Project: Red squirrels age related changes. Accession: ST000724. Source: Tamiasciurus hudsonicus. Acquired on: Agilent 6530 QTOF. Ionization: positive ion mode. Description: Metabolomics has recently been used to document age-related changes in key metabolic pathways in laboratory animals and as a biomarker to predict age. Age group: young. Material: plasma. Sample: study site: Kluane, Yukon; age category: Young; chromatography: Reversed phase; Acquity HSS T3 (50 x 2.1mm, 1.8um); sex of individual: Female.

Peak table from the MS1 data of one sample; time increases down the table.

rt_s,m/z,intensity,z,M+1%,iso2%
7,158.963,3.4e3,-,-,-
24,158.965,2.6e3,-,-,-
29,158.961,3.1e3,-,-,-
31,111.010,1.4e4,-,-,-
31,112.007,1.1e4,-,-,-
31,143.960,7.3e3,-,-,-
31,184.986,6.7e3,-,-,-
31,141.000,4.0e3,-,-,-
31,145.954,3.4e3,-,-,-
31,99.973,3.1e3,-,-,-
32,116.071,1.1e4,-,-,-
32,130.086,5.7e3,-,-,-
32,115.087,5.2e3,-,-,-
32,129.139,1.2e4,-,-,-
32,155.079,5.6e3,-,-,-
32,72.081,5.6e3,-,-,-
32,169.095,4.2e3,-,-,-
32,272.944,3.8e3,-,-,-
33,177.061,5.8e3,-,-,-
33,313.036,5.6e3,-,-,-
33,327.052,4.6e3,-,-,-
33,516.997,3.6e3,-,-,-
33,804.843,1.2e4,-,-,-
33,940.820,1.0e4,-,-,-
33,812.832,7.8e3,-,-,-
33,880.818,6.8e3,-,-,-
33,948.807,6.6e3,-,-,-
33,676.858,6.4e3,-,-,-
33,737.357,3.0e3,2,60,-
34,514.876,1.2e4,-,-,-
34,872.833,1.2e4,-,-,-
34,736.856,1.1e4,1,16,-
34,174.938,1.1e4,-,-,-
34,786.826,1.1e4,-,-,-
34,718.838,1.1e4,-,-,-
34,582.863,9.7e3,-,-,-
34,106.950,9.2e3,-,-,-
34,744.844,8.9e3,-,-,-
34,650.852,8.6e3,-,-,-
34,668.868,8.4e3,-,-,-
34,778.838,8.0e3,-,-,-
34,846.824,7.9e3,-,-,-
34,310.913,7.1e3,-,-,-
34,990.792,6.0e3,-,-,-
34,914.810,6.0e3,-,-,-
34,982.800,5.2e3,-,-,-
34,258.900,5.0e3,-,-,-
34,907.326,4.5e3,2,134,-
34,941.319,3.8e3,-,-,-
34,432.920,3.6e3,-,-,-
34,805.341,3.4e3,-,-,-
34,839.335,3.4e3,-,-,-
34,771.349,3.1e3,-,-,-
34,704.866,2.8e3,-,-,-
34,624.846,1.4e4,-,-,-
34,556.860,1.2e4,-,-,-
34,122.924,2.8e3,-,-,-
35,488.873,1.4e4,-,-,-
35,410.855,1.4e4,-,-,-
35,234.894,8.9e3,-,-,-
35,422.882,7.4e3,-,-,-
35,358.843,2.8e3,-,-,-
35,248.870,2.7e3,-,-,-
35,400.827,8.3e3,-,-,-
35,402.825,8.1e3,-,-,-
35,200.040,6.0e3,-,-,-
35,274.882,6.0e3,-,-,-
35,344.866,5.0e3,-,-,-
35,148.935,4.9e3,-,-,-
35,596.757,4.7e3,-,-,-
35,528.770,4.5e3,-,-,-
35,654.713,4.4e3,-,-,-
35,404.821,2.8e3,-,-,-
36,392.795,8.6e3,-,-,-
36,222.868,6.4e3,-,-,-
36,390.798,6.2e3,-,-,-
36,450.754,5.4e3,-,-,-
36,334.837,4.8e3,-,-,-
36,332.840,4.6e3,-,-,-
36,460.783,4.6e3,-,-,-
36,458.784,4.4e3,-,-,-
36,586.727,4.3e3,-,-,-
36,276.878,3.0e3,-,-,-
36,462.780,2.8e3,-,-,-
36,264.853,9.9e3,-,-,-
36,266.850,8.5e3,-,-,-
36,440.726,5.4e3,-,-,-
36,224.865,4.9e3,-,-,-
36,394.793,4.4e3,-,-,-
36,112.896,4.2e3,-,-,-
36,210.889,2.9e3,-,-,-
38,254.128,8.4e3,-,-,-
38,279.170,6.6e3,-,-,-
38,137.049,5.0e3,-,-,-
38,59.057,4.0e3,-,-,-
39,273.099,7.4e3,-,-,-
39,241.080,5.5e3,-,-,-
39,114.046,4.8e3,-,-,-
39,166.032,3.1e3,-,-,-
39,58.050,3.0e3,-,-,-
